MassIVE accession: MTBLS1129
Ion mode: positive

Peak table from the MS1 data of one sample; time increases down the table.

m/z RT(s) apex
236.070 464 4.5e3
485.360 464 4.3e3
185.118 465 1.3e4
257.250 465 4.2e3
744.593 465 1.7e4
601.520 467 4.4e3
425.214 467 5.8e3
427.303 467 9.6e3
383.204 467 7.2e3
428.333 467 5.2e3
471.333 467 4.5e3
210.127 468 1.2e4
744.583 468 1.6e4
199.187 468 9.9e3
256.263 468 6.1e3
584.471 468 4.9e3
552.403 468 8.3e3
331.262 469 1.1e4
577.915 469 4.4e3
413.325 469 2.6e4
512.502 469 1.6e4
375.227 469 1.2e4
481.207 469 6.2e3
538.479 469 5.8e3
415.215 469 5.2e3
549.410 469 4.5e3
368.285 469 1.1e4
227.627 469 8.7e3
425.275 469 8.6e3
362.237 469 8.2e3
603.533 469 7.6e3
386.262 469 7.6e3
540.448 469 5.1e3
207.115 469 5.0e3
545.402 469 4.7e3
284.268 469 4.4e3
385.261 470 1.7e4
494.316 470 1.1e4
822.467 470 8.9e3
713.442 470 7.9e3
765.538 470 5.1e3
135.117 470 4.4e3
228.625 470 4.4e3
546.423 470 4.3e3
554.423 470 1.5e4
538.342 470 1.0e4
536.370 470 7.5e3
743.552 470 5.6e3
236.070 470 5.6e3
578.418 471 1.4e4
501.372 471 5.9e3
496.421 471 4.7e3
383.311 471 1.4e4
289.250 471 1.4e4
501.381 471 5.5e3
600.401 471 5.1e3
701.505 471 5.1e3
351.226 471 2.6e4
366.185 471 6.2e3
769.580 471 4.3e3
601.517 471 4.2e3
457.349 472 6.9e3
419.212 472 4.3e3
345.211 472 7.0e3
865.532 472 4.4e3
371.100 472 1.6e4
355.069 472 1.4e4
539.347 472 1.4e4
757.556 472 5.5e3
790.559 472 4.4e3
559.131 473 2.7e4
100.956 473 7.8e3
98.961 473 2.0e4
167.987 473 4.9e3
752.533 473 9.6e3
757.542 473 5.6e3
836.613 473 4.3e3
91.504 474 1.7e4
99.512 474 1.5e4
865.522 474 5.4e3
709.494 474 5.1e3
145.954 475 4.4e3
665.465 475 8.8e3
471.331 475 4.5e3
140.995 475 1.6e4
165.989 476 1.1e4
489.360 476 8.7e3
100.510 476 6.7e3
365.304 476 5.5e3
565.363 476 1.7e4
516.383 476 5.4e3
236.073 476 6.2e3
384.311 476 4.4e3
328.319 477 9.1e3
186.981 477 7.5e3
142.988 477 6.9e3
184.985 477 1.9e4
472.362 477 7.3e3
882.492 477 4.6e3
327.289 477 4.4e3
143.959 478 1.1e4
437.193 478 5.5e3
604.436 478 4.7e3
166.106 478 6.2e3
538.336 479 9.7e3
428.334 479 8.8e3
516.343 479 2.3e4
667.557 479 5.7e3
236.070 479 6.4e3
865.523 479 5.7e3
111.020 480 5.4e3
284.297 480 2.8e4
125.985 480 2.7e4
280.095 480 6.7e3
393.205 480 5.8e3
445.230 481 8.1e3
371.225 481 6.5e3
315.267 481 5.8e3
513.215 481 4.2e3
197.172 481 2.4e4
542.358 481 2.1e4
498.488 481 1.8e4
794.588 481 1.4e4
387.197 481 8.3e3
562.419 481 7.9e3
753.522 481 4.2e3
445.335 481 4.7e3
836.619 481 4.4e3
760.867 482 9.9e3
744.586 482 2.0e4
734.567 482 1.6e4
735.587 482 4.8e3
422.301 482 6.0e3
400.304 482 4.5e3
718.574 483 4.7e3
538.423 483 1.7e4
707.593 483 5.4e3
540.534 483 2.5e4
184.073 483 2.1e4
516.346 484 8.8e3
236.070 484 6.8e3
536.407 484 4.5e3
234.040 485 1.6e4
104.106 485 7.9e3
641.132 485 7.0e3
564.439 485 2.4e4
560.405 485 1.9e4
437.190 485 7.7e3
372.293 486 2.7e4
867.540 486 2.0e4
834.598 486 1.9e4
742.535 486 1.8e4
893.555 486 1.2e4
354.192 486 8.5e3
584.404 486 8.2e3
558.392 486 6.2e3
865.517 486 6.1e3
393.214 486 5.3e3
449.139 486 4.6e3
538.342 486 1.3e4
895.570 486 4.3e3
836.609 486 8.1e3
894.554 486 4.5e3
218.151 487 4.3e3
546.391 488 1.5e4
450.290 488 1.1e4
339.182 488 1.8e4
568.372 488 9.7e3
626.394 488 8.2e3
742.543 488 2.9e4
339.286 488 1.4e4
610.417 488 1.1e4
588.433 488 5.5e3
452.312 488 4.9e3
858.590 488 4.8e3
876.567 489 2.6e4
780.834 489 2.5e4
413.266 489 2.3e4
848.538 489 1.9e4
741.535 489 1.7e4
824.551 489 1.4e4
793.556 489 1.0e4
721.472 489 8.5e3
247.241 489 7.7e3
714.540 489 7.5e3
602.449 489 7.4e3
283.261 489 7.0e3
700.497 489 6.8e3
337.104 489 6.4e3
730.526 489 6.2e3
616.467 489 4.9e3
854.565 489 4.6e3
561.416 489 4.5e3
798.540 489 2.8e4
835.663 489 2.7e4
740.553 489 2.4e4
828.550 489 2.3e4
380.208 489 2.2e4
792.585 489 2.2e4
790.564 489 2.1e4
783.074 489 2.1e4
666.479 489 2.1e4
361.234 489 1.9e4
816.583 489 1.7e4
830.561 489 1.4e4
836.620 489 1.4e4
878.579 489 1.0e4
723.814 489 9.5e3
749.511 489 9.3e3
668.496 489 8.1e3
734.588 489 7.7e3
327.224 489 7.0e3
739.518 489 5.5e3
837.669 489 5.3e3
856.577 489 5.1e3
625.391 489 2.5e4
681.575 489 1.6e4
836.608 489 1.3e4
301.075 489 1.1e4
818.598 489 1.0e4
750.535 489 7.5e3
764.546 489 6.8e3
874.551 489 5.2e3
747.488 489 4.5e3
822.530 489 4.4e3
349.180 489 4.4e3
722.492 489 4.3e3
494.316 490 1.2e4
378.209 490 6.5e3
414.269 490 5.1e3
651.565 490 9.3e3
359.243 490 7.4e3
136.021 490 6.2e3
707.597 490 4.5e3
284.292 491 6.9e3
612.435 491 1.5e4
365.301 492 1.0e4
762.589 492 1.8e4
590.454 492 1.5e4
512.503 493 2.7e4
719.628 493 4.7e3
310.309 493 3.2e4
196.312 493 7.3e3
383.203 493 1.5e4
421.232 493 5.3e3
365.198 494 8.8e3
185.114 494 8.0e3
353.239 494 4.5e3
451.316 494 2.2e4
291.269 494 6.5e3
494.564 494 9.1e3
445.335 495 4.4e3
744.591 495 1.3e4
734.567 495 1.1e4
354.283 495 8.2e3
166.104 495 6.7e3
247.167 495 4.3e3
876.563 495 4.2e3
341.304 496 9.2e3
229.139 497 9.9e3
247.163 497 5.1e3
189.112 497 4.2e3
336.323 498 6.9e3
516.383 498 4.8e3
194.153 498 1.9e4
568.429 498 6.0e3
610.570 498 4.8e3
357.137 499 8.8e3
399.249 499 4.6e3
610.577 499 4.6e3
428.335 499 8.1e3
757.554 499 4.4e3
247.167 500 5.5e3
372.292 501 2.2e4
163.097 502 4.2e3
429.316 502 1.1e4
406.327 502 8.2e3
341.303 502 2.4e4
312.089 502 6.2e3
410.301 503 4.4e3
633.149 503 6.8e3
425.214 503 1.3e4
248.055 503 4.6e3
371.099 503 4.4e3
236.070 504 7.2e3
299.137 506 7.1e3
584.262 506 4.4e3
165.109 506 4.5e3
361.231 506 1.2e4
663.452 507 1.8e4
522.595 507 1.2e4
776.588 507 5.8e3
665.461 507 5.4e3
685.434 508 9.8e3
732.559 508 1.9e4
737.515 508 6.0e3
247.163 508 5.3e3
709.508 509 8.3e3
406.265 509 7.3e3
688.534 509 2.3e4
693.489 509 1.1e4
166.105 509 8.2e3
567.375 509 6.4e3
644.508 510 2.6e4
649.465 510 2.0e4
209.202 510 2.2e4
332.331 510 1.6e4
312.330 510 1.2e4
280.095 510 7.3e3
366.370 510 5.4e3
167.994 510 5.3e3
132.053 510 4.8e3
285.299 510 4.5e3
441.352 511 5.5e3
600.482 511 2.6e4
406.264 511 6.4e3
247.167 511 5.6e3
628.515 511 5.0e3
471.332 511 4.4e3
556.456 511 2.3e4
229.142 511 1.1e4
584.487 511 8.1e3
473.361 512 1.4e4
229.139 512 1.2e4
540.460 512 8.8e3
512.429 512 8.3e3
261.130 513 9.9e3
359.239 513 8.2e3
220.026 513 5.7e3
236.070 513 6.8e3
788.609 515 1.1e4
413.474 515 3.0e4
121.028 515 4.8e3
162.102 515 4.6e3
167.033 515 4.3e3
189.113 515 4.3e3
149.023 516 1.5e4
429.240 516 9.5e3
236.073 516 6.6e3
165.112 516 4.9e3
261.133 517 1.1e4
744.592 517 4.5e3
401.340 519 1.7e4
234.040 519 2.4e4
804.550 520 1.5e4
766.569 520 7.4e3
220.023 520 7.2e3
830.563 520 6.8e3
768.579 520 6.4e3
832.578 520 6.3e3
807.563 520 5.0e3
582.369 520 4.7e3
459.301 520 9.9e3
481.284 520 6.0e3
403.239 520 4.5e3
550.627 521 8.2e3
220.026 522 6.5e3
236.073 523 5.4e3
664.460 523 5.2e3
788.609 523 7.1e3
229.142 525 9.3e3
321.313 526 5.6e3
248.055 527 4.8e3
229.139 528 9.3e3
236.073 529 4.7e3
220.023 530 6.5e3
312.326 530 1.6e4
441.297 532 1.1e4
419.314 532 5.7e3
165.112 534 4.6e3
520.509 535 4.3e3
332.334 540 2.1e4
140.999 540 7.9e3
280.096 540 7.7e3
382.316 540 5.2e3
318.929 540 5.1e3
229.140 541 8.3e3
248.055 541 4.3e3
147.931 542 2.2e4
149.931 542 2.1e4
279.092 542 1.3e4
620.436 542 5.0e3
220.026 544 6.3e3
102.091 549 4.2e3
220.026 550 5.9e3
220.023 551 6.0e3
732.552 552 6.4e3
532.384 558 6.8e3
429.371 567 1.2e4
236.070 567 4.5e3
209.202 570 2.7e4
338.344 570 1.3e4
312.329 570 1.2e4
316.929 570 7.9e3
167.993 570 7.6e3
140.998 570 6.0e3
375.214 570 5.8e3
185.114 571 6.4e3
220.026 571 6.3e3
359.241 571 5.1e3
